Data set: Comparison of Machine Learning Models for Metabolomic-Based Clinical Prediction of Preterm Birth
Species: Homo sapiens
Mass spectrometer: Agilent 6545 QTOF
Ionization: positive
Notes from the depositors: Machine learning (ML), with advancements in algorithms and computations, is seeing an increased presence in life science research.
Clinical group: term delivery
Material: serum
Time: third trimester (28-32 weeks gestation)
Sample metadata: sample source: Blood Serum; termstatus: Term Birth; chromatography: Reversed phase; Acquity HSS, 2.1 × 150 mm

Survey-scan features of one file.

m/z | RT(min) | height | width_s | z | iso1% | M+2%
548.273 | 9.65 | 4.0e2 | 2 | - | - | -
439.276 | 9.66 | 2.6e3 | 11 | 2 | 42 | -
524.274 | 9.67 | 1.1e3 | 3 | - | - | -
436.799 | 9.67 | 1.1e3 | 11 | 2 | 48 | -
578.393 | 9.67 | 8.5e2 | 10 | - | - | -
855.563 | 9.67 | 4.6e2 | 13 | - | - | -
351.177 | 9.67 | 4.1e2 | 9 | - | - | -
270.623 | 9.68 | 7.6e2 | 3 | - | - | -
597.897 | 9.68 | 5.1e2 | 10 | - | - | -
293.151 | 9.68 | 9.2e2 | 3 | - | - | -
411.197 | 9.68 | 3.9e2 | 4 | - | - | -
575.884 | 9.69 | 5.9e2 | 12 | 2 | 62 | -
578.363 | 9.69 | 1.1e3 | 15 | 1 | 26 | -
294.206 | 9.70 | 8.5e2 | 3 | - | - | -
140.068 | 9.70 | 1.8e3 | 7 | - | - | -
303.646 | 9.70 | 5.0e2 | 5 | - | - | -
568.337 | 9.71 | 2.5e3 | 4 | 1 | 29 | -
288.633 | 9.71 | 1.9e3 | 5 | 2 | 40 | -
590.320 | 9.71 | 1.9e3 | 4 | 1 | 27 | -
627.298 | 9.71 | 1.3e3 | 4 | - | - | -
287.131 | 9.71 | 1.1e3 | 6 | - | - | -
289.632 | 9.71 | 8.7e2 | 5 | - | - | -
600.279 | 9.71 | 5.2e2 | 4 | - | - | -
281.643 | 9.71 | 4.2e2 | 3 | - | - | -
619.256 | 9.71 | 4.0e2 | 5 | - | - | -
539.312 | 9.72 | 2.3e3 | 4 | 2 | 53 | -
610.308 | 9.72 | 1.9e3 | 4 | 1 | 29 | -
200.201 | 9.72 | 1.1e3 | 4 | - | - | -
604.291 | 9.72 | 9.9e2 | 6 | 1 | 34 | -
558.293 | 9.72 | 7.4e2 | 3 | 1 | 58 | -
578.864 | 9.72 | 7.1e2 | 13 | - | - | -
801.986 | 9.72 | 6.9e2 | 3 | 2 | 99 | -
607.401 | 9.72 | 5.4e2 | 4 | - | - | -
271.658 | 9.72 | 4.9e2 | 3 | - | - | -
548.299 | 9.72 | 4.8e2 | 3 | - | - | -
550.303 | 9.72 | 4.5e2 | 2 | - | - | -
287.633 | 9.73 | 9.5e2 | 6 | - | - | -
280.649 | 9.73 | 7.3e2 | 6 | - | - | -
111.020 | 9.73 | 4.0e2 | 10 | - | - | -
628.296 | 9.74 | 5.5e2 | 4 | - | - | -
551.312 | 9.74 | 1.2e3 | 4 | 2 | 60 | -
563.375 | 9.74 | 8.9e2 | 4 | - | - | -
523.346 | 9.74 | 5.7e2 | 10 | - | - | -
514.393 | 9.75 | 5.2e2 | 4 | - | - | -
453.245 | 9.75 | 4.7e2 | 3 | - | - | -
519.349 | 9.75 | 1.4e3 | 4 | - | - | -
634.307 | 9.75 | 3.9e2 | 3 | - | - | -
475.323 | 9.76 | 2.1e3 | 4 | 1 | 26 | -
811.537 | 9.76 | 1.0e3 | 9 | 1 | 44 | -
300.632 | 9.76 | 5.3e2 | 6 | - | - | -
426.341 | 9.77 | 6.7e2 | 3 | - | - | -
470.367 | 9.77 | 6.3e2 | 3 | - | - | -
382.315 | 9.77 | 4.8e2 | 4 | - | - | -
338.288 | 9.77 | 4.2e2 | 4 | - | - | -
553.871 | 9.77 | 8.3e2 | 14 | 2 | 77 | -
417.263 | 9.78 | 2.4e3 | 14 | 1 | 18 | -
219.196 | 9.78 | 1.9e3 | 4 | - | - | -
414.786 | 9.78 | 1.0e3 | 11 | 2 | 41 | -
236.222 | 9.79 | 9.1e2 | 4 | - | - | -
307.166 | 9.79 | 2.2e3 | 3 | - | - | -
326.377 | 9.79 | 1.1e3 | 4 | - | - | -
417.765 | 9.80 | 9.6e2 | 12 | - | - | -
528.409 | 9.80 | 5.8e2 | 9 | - | - | -
556.349 | 9.80 | 1.5e3 | 13 | 2 | 56 | -
273.109 | 9.81 | 2.3e3 | 4 | 1 | 16 | -
454.291 | 9.81 | 1.0e3 | 4 | - | - | -
308.169 | 9.81 | 4.4e2 | 3 | - | - | -
347.161 | 9.82 | 1.0e3 | 4 | - | - | -
437.192 | 9.83 | 1.1e3 | 8 | - | - | -
476.274 | 9.83 | 4.8e2 | 3 | - | - | -
69.994 | 9.83 | 3.9e2 | 20 | - | - | -
767.511 | 9.84 | 1.4e3 | 10 | - | - | -
223.103 | 9.84 | 5.3e2 | 3 | - | - | -
391.163 | 9.84 | 1.1e3 | 3 | - | - | -
202.591 | 9.84 | 1.0e3 | 3 | - | - | -
307.188 | 9.84 | 4.7e2 | 7 | - | - | -
311.197 | 9.85 | 4.6e2 | 5 | - | - | -
438.195 | 9.85 | 4.1e2 | 4 | - | - | -
379.208 | 9.85 | 2.4e3 | 3 | - | - | -
534.337 | 9.85 | 2.2e3 | 11 | 2 | 49 | -
315.231 | 9.85 | 7.4e2 | 4 | - | - | -
531.859 | 9.86 | 1.0e3 | 11 | 2 | 62 | -
768.514 | 9.86 | 5.9e2 | 10 | - | - | -
263.198 | 9.86 | 5.3e2 | 6 | - | - | -
395.250 | 9.86 | 2.1e3 | 9 | 2 | 40 | -
115.964 | 9.86 | 1.8e3 | 223 | - | - | -
392.773 | 9.86 | 4.0e2 | 7 | - | - | -
535.339 | 9.87 | 5.1e2 | 11 | - | - | -
510.347 | 9.88 | 6.8e2 | 14 | - | - | -
107.966 | 9.88 | 3.9e2 | 8 | - | - | -
271.187 | 9.90 | 1.1e3 | 4 | - | - | -
501.333 | 9.90 | 4.3e2 | 8 | - | - | -
512.825 | 9.91 | 1.4e3 | 13 | - | - | -
347.218 | 9.91 | 4.3e2 | 7 | - | - | -
509.846 | 9.91 | 1.3e3 | 11 | - | - | -
333.166 | 9.91 | 5.5e2 | 5 | - | - | -
365.192 | 9.92 | 4.7e2 | 5 | - | - | -
512.324 | 9.95 | 2.5e3 | 13 | - | - | -
723.485 | 9.95 | 2.4e3 | 10 | 1 | 33 | -
651.409 | 9.95 | 7.1e2 | 12 | - | - | -
310.156 | 9.96 | 2.5e3 | 3 | - | - | -
315.194 | 9.96 | 8.0e2 | 4 | - | - | -
312.153 | 9.96 | 6.7e2 | 4 | - | - | -
215.107 | 9.96 | 1.0e3 | 4 | - | - | -
185.588 | 9.96 | 1.0e3 | 4 | - | - | -
249.183 | 9.96 | 8.5e2 | 7 | - | - | -
117.959 | 9.96 | 6.9e2 | 177 | - | - | -
393.158 | 9.97 | 7.1e2 | 4 | - | - | -
332.220 | 9.97 | 5.0e2 | 4 | - | - | -
328.179 | 9.97 | 4.6e2 | 2 | - | - | -
718.529 | 9.97 | 4.5e2 | 12 | - | - | -
489.338 | 9.97 | 2.0e3 | 7 | - | - | -
209.117 | 9.97 | 1.4e3 | 3 | - | - | -
269.138 | 9.97 | 1.4e3 | 3 | - | - | -
194.593 | 9.97 | 1.2e3 | 4 | 2 | 30 | -
237.112 | 9.97 | 8.6e2 | 3 | - | - | -
443.183 | 9.97 | 8.5e2 | 16 | - | - | -
546.354 | 9.97 | 7.4e2 | 5 | - | - | -
513.326 | 9.97 | 4.7e2 | 13 | - | - | -
331.187 | 9.98 | 2.1e3 | 6 | - | - | -
395.203 | 9.98 | 1.4e3 | 4 | - | - | -
363.156 | 9.98 | 1.1e3 | 4 | - | - | -
161.096 | 9.98 | 5.9e2 | 4 | - | - | -
671.374 | 9.98 | 5.9e2 | 2 | - | - | -
651.911 | 9.98 | 4.9e2 | 12 | - | - | -
206.101 | 9.98 | 8.0e2 | 4 | - | - | -
202.591 | 9.98 | 4.0e2 | 2 | - | - | -
373.237 | 9.99 | 6.2e2 | 12 | - | - | -
371.261 | 10.00 | 1.1e3 | 4 | - | - | -
487.833 | 10.00 | 1.4e3 | 11 | - | - | -
321.166 | 10.00 | 4.7e2 | 4 | - | - | -
332.191 | 10.00 | 4.5e2 | 4 | - | - | -
92.503 | 10.00 | 3.9e2 | 18 | - | - | -
91.504 | 10.01 | 2.4e3 | 216 | - | - | -
570.354 | 10.01 | 5.1e2 | 5 | - | - | -
626.918 | 10.01 | 5.4e2 | 13 | 2 | 65 | -
488.334 | 10.02 | 7.6e2 | 10 | - | - | -
479.319 | 10.02 | 4.4e2 | 12 | - | - | -
246.624 | 10.03 | 1.6e3 | 3 | - | - | -
629.898 | 10.03 | 6.3e2 | 11 | - | - | -
498.255 | 10.03 | 5.1e2 | 4 | - | - | -
269.208 | 10.03 | 8.1e2 | 8 | - | - | -
629.396 | 10.05 | 9.4e2 | 11 | - | - | -
257.150 | 10.05 | 6.2e2 | 4 | - | - | -
247.125 | 10.05 | 4.9e2 | 3 | - | - | -
327.193 | 10.06 | 5.6e2 | 5 | - | - | -
674.503 | 10.06 | 5.5e2 | 12 | - | - | -
429.142 | 10.06 | 5.8e2 | 4 | - | - | -
313.234 | 10.06 | 4.6e2 | 12 | - | - | -
605.407 | 10.06 | 4.4e2 | 10 | - | - | -
457.306 | 10.06 | 4.2e2 | 12 | - | - | -
465.820 | 10.07 | 1.3e3 | 14 | - | - | -
329.207 | 10.07 | 1.1e3 | 5 | - | - | -
505.311 | 10.07 | 4.4e2 | 4 | - | - | -
607.384 | 10.07 | 1.2e3 | 11 | 2 | 64 | -
279.195 | 10.07 | 6.1e2 | 3 | - | - | -
202.591 | 10.08 | 5.7e2 | 3 | - | - | -
250.178 | 10.08 | 5.1e2 | 22 | - | - | -
307.188 | 10.08 | 3.9e2 | 5 | - | - | -
466.321 | 10.09 | 7.4e2 | 12 | - | - | -
111.020 | 10.09 | 4.3e2 | 22 | - | - | -
140.068 | 10.10 | 1.8e3 | 9 | - | - | -
343.223 | 10.10 | 4.2e2 | 2 | - | - | -
604.906 | 10.10 | 6.9e2 | 13 | - | - | -
576.279 | 10.11 | 8.0e2 | 6 | - | - | -
522.797 | 10.11 | 5.5e2 | 4 | 2 | 72 | -
913.604 | 10.11 | 4.6e2 | 8 | - | - | -
467.260 | 10.11 | 4.2e2 | 4 | - | - | -
586.308 | 10.12 | 2.4e3 | 5 | - | - | -
603.297 | 10.12 | 1.6e3 | 5 | - | - | -
580.291 | 10.12 | 1.4e3 | 7 | - | - | -
534.293 | 10.12 | 9.8e2 | 4 | - | - | -
808.475 | 10.12 | 4.1e2 | 2 | - | - | -
297.146 | 10.12 | 1.7e3 | 7 | - | - | -
765.986 | 10.12 | 1.5e3 | 3 | 2 | 80 | -
524.299 | 10.12 | 6.7e2 | 5 | 2 | 68 | -
276.633 | 10.12 | 5.8e2 | 6 | - | - | -
991.669 | 10.13 | 2.2e3 | 3 | 1 | 43 | -
298.144 | 10.13 | 7.1e2 | 6 | 2 | 42 | -
445.312 | 10.13 | 5.4e2 | 7 | - | - | -
762.978 | 10.13 | 5.4e2 | 3 | 2 | 91 | -
583.394 | 10.13 | 5.1e2 | 16 | - | - | -
618.246 | 10.13 | 4.7e2 | 5 | - | - | -
540.313 | 10.13 | 4.3e2 | 3 | - | - | -
268.650 | 10.13 | 7.5e2 | 6 | - | - | -
295.645 | 10.13 | 6.6e2 | 7 | - | - | -
526.303 | 10.13 | 5.5e2 | 4 | 2 | 54 | -
587.311 | 10.13 | 5.1e2 | 5 | - | - | -
525.299 | 10.13 | 4.1e2 | 4 | - | - | -
297.647 | 10.14 | 5.9e2 | 6 | - | - | -
597.281 | 10.14 | 5.1e2 | 7 | - | - | -
296.147 | 10.14 | 5.0e2 | 7 | - | - | -
98.984 | 10.15 | 1.8e3 | 7 | - | - | -
309.182 | 10.15 | 1.5e3 | 5 | - | - | -
298.177 | 10.15 | 5.9e2 | 4 | - | - | -
292.654 | 10.16 | 1.3e3 | 5 | 2 | 37 | -
869.578 | 10.16 | 6.8e2 | 10 | - | - | -
312.229 | 10.16 | 7.4e2 | 4 | - | - | -
585.370 | 10.17 | 1.4e3 | 14 | - | - | -
69.994 | 10.18 | 4.4e2 | 29 | - | - | -
400.378 | 10.18 | 3.9e2 | 4 | - | - | -
585.872 | 10.18 | 9.5e2 | 15 | - | - | -
636.436 | 10.19 | 8.1e2 | 8 | - | - | -
582.892 | 10.19 | 7.5e2 | 13 | - | - | -
630.477 | 10.21 | 4.8e2 | 11 | - | - | -
443.807 | 10.21 | 1.2e3 | 12 | 2 | 51 | -
635.432 | 10.22 | 2.3e3 | 10 | - | - | -
349.161 | 10.22 | 7.4e2 | 4 | - | - | -
435.293 | 10.22 | 4.4e2 | 6 | - | - | -
366.299 | 10.23 | 8.9e2 | 4 | - | - | -
392.167 | 10.23 | 4.7e2 | 4 | - | - | -
563.859 | 10.24 | 1.3e3 | 10 | - | - | -
560.880 | 10.24 | 1.1e3 | 12 | - | - | -
544.336 | 10.24 | 8.2e2 | 5 | - | - | -
321.241 | 10.24 | 6.8e2 | 6 | - | - | -
280.654 | 10.24 | 6.3e2 | 5 | - | - | -
522.354 | 10.24 | 2.3e3 | 5 | 1 | 23 | -
319.223 | 10.24 | 1.0e3 | 6 | - | - | -
563.357 | 10.26 | 2.1e3 | 11 | 1 | 23 | -
680.431 | 10.27 | 4.8e2 | 14 | 2 | 91 | -
447.287 | 10.27 | 4.4e2 | 13 | - | - | -
424.773 | 10.27 | 1.2e3 | 13 | - | - | -
319.187 | 10.27 | 9.8e2 | 4 | - | - | -
826.555 | 10.27 | 3.9e2 | 11 | - | - | -
287.198 | 10.28 | 1.5e3 | 4 | 1 | 23 | -
561.381 | 10.28 | 6.3e2 | 12 | - | - | -
204.138 | 10.29 | 9.6e2 | 4 | - | - | -
243.135 | 10.29 | 5.7e2 | 7 | - | - | -
539.368 | 10.30 | 7.7e2 | 12 | - | - | -
379.208 | 10.30 | 5.9e2 | 5 | - | - | -
424.271 | 10.31 | 2.5e3 | 11 | 1 | 15 | -
372.274 | 10.31 | 1.2e3 | 3 | - | - | -
421.793 | 10.31 | 1.0e3 | 11 | 2 | 42 | -
345.166 | 10.31 | 9.9e2 | 6 | - | - | -
293.208 | 10.31 | 6.5e2 | 7 | - | - | -
203.599 | 10.31 | 6.5e2 | 5 | - | - | -
542.347 | 10.31 | 5.5e2 | 16 | - | - | -
281.211 | 10.31 | 5.1e2 | 3 | - | - | -
825.552 | 10.33 | 8.0e2 | 11 | - | - | -
541.344 | 10.33 | 2.5e3 | 13 | - | - | -
538.867 | 10.33 | 1.2e3 | 12 | - | - | -
502.289 | 10.34 | 5.1e2 | 5 | - | - | -
480.307 | 10.34 | 1.5e3 | 4 | 1 | 24 | -
658.417 | 10.34 | 6.8e2 | 13 | 2 | 84 | -
259.631 | 10.34 | 4.0e2 | 3 | - | - | -
591.406 | 10.35 | 1.6e3 | 9 | 1 | 30 | -
621.416 | 10.35 | 5.2e2 | 4 | - | - | -
541.846 | 10.36 | 1.4e3 | 13 | - | - | -
178.088 | 10.36 | 5.8e2 | 5 | - | - | -
438.297 | 10.37 | 1.4e3 | 4 | 1 | 24 | -
399.174 | 10.37 | 1.1e3 | 4 | - | - | -
416.164 | 10.37 | 4.0e2 | 2 | - | - | -
393.157 | 10.37 | 7.3e2 | 3 | - | - | -
333.166 | 10.37 | 7.3e2 | 5 | - | - | -
460.279 | 10.37 | 5.6e2 | 4 | - | - | -
328.179 | 10.37 | 4.3e2 | 2 | - | - | -
655.940 | 10.37 | 4.0e2 | 11 | - | - | -
319.187 | 10.38 | 1.0e3 | 4 | - | - | -
577.391 | 10.38 | 8.3e2 | 4 | - | - | -
354.263 | 10.38 | 7.2e2 | 5 | - | - | -
224.093 | 10.38 | 5.5e2 | 4 | - | - | -
119.960 | 10.38 | 4.2e2 | 46 | - | - | -
250.178 | 10.38 | 4.2e2 | 21 | - | - | -
461.284 | 10.38 | 3.9e2 | 15 | - | - | -
249.184 | 10.39 | 7.7e2 | 4 | - | - | -
533.365 | 10.39 | 1.4e3 | 4 | 1 | 25 | -
516.854 | 10.39 | 1.4e3 | 12 | 2 | 54 | -
528.409 | 10.39 | 5.6e2 | 4 | - | - | -
399.780 | 10.39 | 3.9e2 | 7 | - | - | -
519.331 | 10.40 | 2.6e3 | 13 | 1 | 21 | -
285.153 | 10.40 | 5.7e2 | 4 | - | - | -
548.378 | 10.40 | 4.7e2 | 3 | - | - | -
365.135 | 10.40 | 7.6e2 | 4 | - | - | -
531.352 | 10.40 | 6.7e2 | 3 | - | - | -
636.906 | 10.40 | 6.3e2 | 14 | - | - | -
285.203 | 10.41 | 7.4e2 | 4 | - | - | -
263.198 | 10.41 | 6.9e2 | 15 | - | - | -
634.428 | 10.41 | 4.2e2 | 11 | - | - | -
489.339 | 10.42 | 2.2e3 | 4 | 1 | 23 | -
402.258 | 10.42 | 1.7e3 | 11 | - | - | -
519.833 | 10.42 | 1.3e3 | 13 | - | - | -
312.361 | 10.42 | 4.7e2 | 18 | - | - | -
484.383 | 10.42 | 5.9e2 | 4 | - | - | -
636.404 | 10.43 | 1.2e3 | 11 | 1 | 24 | -
782.529 | 10.43 | 5.3e2 | 12 | - | - | -
247.227 | 10.43 | 5.3e2 | 4 | - | - | -
508.338 | 10.44 | 4.7e2 | 11 | - | - | -
781.526 | 10.44 | 1.3e3 | 10 | - | - | -
331.223 | 10.44 | 1.2e3 | 7 | - | - | -
308.279 | 10.44 | 5.7e2 | 3 | - | - | -
336.310 | 10.44 | 4.3e2 | 2 | - | - | -
291.252 | 10.44 | 4.1e2 | 3 | - | - | -
402.760 | 10.45 | 7.0e2 | 15 | - | - | -
533.149 | 10.45 | 5.6e2 | 3 | - | - | -
633.926 | 10.45 | 5.2e2 | 14 | - | - | -
440.357 | 10.45 | 5.0e2 | 5 | - | - | -
396.331 | 10.45 | 4.8e2 | 4 | - | - | -
289.641 | 10.46 | 8.8e2 | 5 | - | - | -
352.305 | 10.46 | 4.8e2 | 4 | - | - | -
327.250 | 10.47 | 6.7e2 | 5 | - | - | -
606.307 | 10.48 | 4.2e2 | 5 | - | - | -
104.107 | 10.48 | 9.1e2 | 7 | - | - | -
545.380 | 10.48 | 7.5e2 | 3 | - | - | -
459.293 | 10.49 | 6.3e2 | 3 | - | - | -
361.131 | 10.49 | 4.3e2 | 3 | - | - | -
277.179 | 10.49 | 1.3e3 | 4 | 1 | 20 | -
480.344 | 10.49 | 8.2e2 | 5 | - | - | -
178.581 | 10.49 | 5.6e2 | 3 | - | - | -
575.333 | 10.50 | 2.6e3 | 3 | 1 | 33 | -
161.096 | 10.50 | 2.5e3 | 4 | 1 | 15 | -
203.107 | 10.50 | 1.3e3 | 3 | - | - | -
199.094 | 10.50 | 1.3e3 | 4 | 2 | 27 | -
476.319 | 10.50 | 6.7e2 | 5 | - | - | -
57.069 | 10.50 | 5.0e2 | 2 | - | - | -
318.062 | 10.50 | 4.3e2 | 2 | - | - | -
482.359 | 10.50 | 1.0e3 | 7 | 1 | 28 | -
376.284 | 10.50 | 6.1e2 | 4 | - | - | -
504.344 | 10.50 | 5.8e2 | 6 | - | - | -
367.148 | 10.50 | 4.8e2 | 3 | - | - | -
175.111 | 10.50 | 4.1e2 | 3 | - | - | -
494.840 | 10.51 | 1.4e3 | 12 | 1 | 24 | -
614.391 | 10.53 | 1.2e3 | 13 | - | - | -
732.544 | 10.53 | 4.3e2 | 7 | - | - | -
547.380 | 10.54 | 9.3e2 | 9 | 1 | 35 | -
486.327 | 10.54 | 4.1e2 | 9 | - | - | -
611.913 | 10.54 | 7.2e2 | 12 | - | - | -
380.245 | 10.54 | 5.2e2 | 14 | - | - | -
495.342 | 10.55 | 7.9e2 | 12 | - | - | -
254.247 | 10.55 | 4.4e2 | 5 | - | - | -
614.893 | 10.56 | 8.5e2 | 13 | - | - | -
612.415 | 10.56 | 4.9e2 | 12 | - | - | -
498.321 | 10.56 | 5.1e2 | 13 | - | - | -
737.500 | 10.57 | 1.6e3 | 11 | 1 | 37 | -
283.224 | 10.57 | 8.5e2 | 4 | - | - | -
321.239 | 10.57 | 4.3e2 | 3 | - | - | -
495.307 | 10.58 | 4.0e2 | 4 | - | - | -
476.308 | 10.59 | 4.1e2 | 13 | - | - | -
397.197 | 10.60 | 4.5e2 | 2 | - | - | -
592.880 | 10.61 | 1.1e3 | 12 | 2 | 37 | -
589.901 | 10.62 | 8.3e2 | 12 | 2 | 65 | -
317.208 | 10.63 | 4.8e2 | 4 | - | - | -
592.378 | 10.64 | 1.5e3 | 13 | - | - | -
475.807 | 10.64 | 1.3e3 | 12 | - | - | -
236.164 | 10.64 | 1.2e3 | 4 | - | - | -
178.580 | 10.65 | 1.3e3 | 4 | - | - | -
472.827 | 10.65 | 1.2e3 | 11 | 2 | 59 | -
277.179 | 10.65 | 2.3e3 | 3 | 1 | 18 | -
199.094 | 10.65 | 5.5e2 | 3 | - | - | -
421.232 | 10.66 | 2.0e3 | 3 | 1 | 19 | -
262.143 | 10.66 | 7.0e2 | 4 | - | - | -
475.305 | 10.66 | 2.6e3 | 12 | - | - | -
399.250 | 10.66 | 8.4e2 | 3 | - | - | -
464.313 | 10.66 | 7.2e2 | 6 | - | - | -
113.963 | 10.66 | 4.2e2 | 15 | - | - | -
335.218 | 10.68 | 4.0e2 | 6 | - | - | -
311.197 | 10.70 | 4.2e2 | 6 | - | - | -
693.474 | 10.71 | 1.4e3 | 10 | 1 | 32 | -
371.276 | 10.72 | 6.7e2 | 12 | - | - | -
570.365 | 10.73 | 1.7e3 | 13 | 2 | 59 | -
568.389 | 10.73 | 6.2e2 | 12 | - | - | -
454.295 | 10.73 | 4.3e2 | 11 | - | - | -
69.994 | 10.74 | 4.1e2 | 7 | - | - | -
687.439 | 10.74 | 4.5e2 | 15 | - | - | -
453.794 | 10.75 | 1.0e3 | 11 | - | - | -
567.887 | 10.75 | 9.8e2 | 13 | - | - | -
450.815 | 10.77 | 1.0e3 | 11 | - | - | -
354.263 | 10.77 | 8.3e2 | 4 | - | - | -
397.197 | 10.77 | 6.1e2 | 5 | - | - | -
91.008 | 10.79 | 7.7e2 | 62 | - | - | -
451.316 | 10.79 | 5.4e2 | 13 | - | - | -
453.292 | 10.79 | 2.3e3 | 12 | - | - | -
335.125 | 10.79 | 1.1e3 | 3 | - | - | -
665.927 | 10.79 | 5.0e2 | 12 | - | - | -
367.187 | 10.80 | 1.0e3 | 6 | - | - | -
545.874 | 10.81 | 1.1e3 | 13 | - | - | -
281.172 | 10.81 | 8.3e2 | 5 | - | - | -
107.966 | 10.81 | 4.2e2 | 35 | - | - | -
548.352 | 10.82 | 1.9e3 | 12 | 2 | 60 | -
546.376 | 10.83 | 6.4e2 | 14 | - | - | -
665.425 | 10.85 | 6.3e2 | 12 | - | - | -
643.412 | 10.86 | 7.7e2 | 13 | - | - | -
431.279 | 10.87 | 1.4e3 | 12 | - | - | -
428.801 | 10.87 | 6.9e2 | 9 | 2 | 43 | -
649.448 | 10.88 | 8.2e2 | 9 | - | - | -
640.934 | 10.88 | 4.3e2 | 14 | - | - | -
402.263 | 10.89 | 5.3e2 | 5 | - | - | -
69.994 | 10.90 | 5.2e2 | 3 | - | - | -
314.305 | 10.90 | 5.0e2 | 4 | - | - | -
431.780 | 10.90 | 7.7e2 | 10 | - | - | -
643.914 | 10.90 | 5.4e2 | 14 | - | - | -
839.568 | 10.91 | 5.7e2 | 10 | 1 | 47 | -
331.187 | 10.91 | 1.7e3 | 3 | - | - | -
495.291 | 10.91 | 1.2e3 | 3 | - | - | -
354.263 | 10.91 | 6.9e2 | 3 | - | - | -
339.157 | 10.92 | 9.6e2 | 4 | - | - | -
250.178 | 10.92 | 4.4e2 | 28 | - | - | -
524.363 | 10.92 | 6.0e2 | 9 | - | - | -
371.275 | 10.92 | 5.2e2 | 6 | - | - | -
341.153 | 10.92 | 4.9e2 | 4 | - | - | -
526.339 | 10.93 | 1.9e3 | 13 | 2 | 53 | -
